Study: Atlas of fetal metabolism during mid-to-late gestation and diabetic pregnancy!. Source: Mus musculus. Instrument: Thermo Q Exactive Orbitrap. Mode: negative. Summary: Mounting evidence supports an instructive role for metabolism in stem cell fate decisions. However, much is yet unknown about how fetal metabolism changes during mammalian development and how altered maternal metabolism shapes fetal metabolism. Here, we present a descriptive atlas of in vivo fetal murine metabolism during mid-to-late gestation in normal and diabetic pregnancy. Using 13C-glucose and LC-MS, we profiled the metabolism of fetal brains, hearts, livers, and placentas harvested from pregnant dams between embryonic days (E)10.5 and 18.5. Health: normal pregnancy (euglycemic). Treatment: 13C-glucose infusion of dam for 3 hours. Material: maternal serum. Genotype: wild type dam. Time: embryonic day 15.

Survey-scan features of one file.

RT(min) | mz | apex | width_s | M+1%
4.93 | 182.9540 | 1.0e5 | 61 | -
4.93 | 216.0976 | 9.8e4 | 18 | -
4.93 | 203.0659 | 8.1e4 | 24 | -
4.93 | 406.1963 | 7.3e4 | 21 | -
4.93 | 283.0673 | 5.1e4 | 24 | -
4.93 | 317.0990 | 4.9e4 | 28 | -
4.93 | 279.0935 | 4.4e4 | 15 | -
4.93 | 203.0732 | 3.5e4 | 12 | -
4.93 | 342.1419 | 2.7e4 | 12 | -
4.93 | 182.0113 | 2.7e4 | 15 | -
4.93 | 148.0896 | 2.6e4 | 15 | -
4.93 | 236.9519 | 2.3e4 | 28 | -
4.93 | 174.0585 | 2.2e4 | 12 | -
4.93 | 257.9236 | 1.8e4 | 21 | -
4.93 | 253.0487 | 1.6e4 | 21 | -
4.98 | 225.0632 | 4.0e5 | 21 | 14
4.98 | 414.1686 | 2.6e5 | 18 | 20
4.98 | 429.1522 | 1.6e5 | 18 | 24
4.98 | 407.1706 | 9.8e4 | 15 | -
4.98 | 524.2488 | 8.1e4 | 15 | -
4.98 | 145.0602 | 6.9e4 | 28 | -
4.98 | 377.0460 | 6.8e4 | 12 | -
4.98 | 265.0560 | 6.0e4 | 18 | -
4.98 | 241.0372 | 5.5e4 | 24 | -
4.98 | 176.0007 | 4.7e4 | 21 | -
4.98 | 495.1169 | 3.6e4 | 37 | -
4.98 | 340.1290 | 3.5e4 | 12 | -
4.98 | 182.9779 | 3.5e4 | 80 | -
4.98 | 436.1504 | 3.3e4 | 15 | -
4.98 | 142.0645 | 3.1e4 | 24 | -
4.98 | 546.2309 | 2.9e4 | 12 | -
4.98 | 445.1240 | 2.5e4 | 15 | -
4.98 | 397.1595 | 2.3e4 | 12 | -
4.98 | 392.1249 | 2.2e4 | 12 | -
4.98 | 256.0928 | 2.0e4 | 15 | -
5.03 | 136.0387 | 2.5e5 | 25 | 8
5.03 | 222.0686 | 2.2e5 | 28 | -
5.03 | 283.0771 | 1.2e5 | 18 | -
5.03 | 209.9674 | 9.6e4 | 12 | -
5.03 | 142.9905 | 8.6e4 | 18 | -
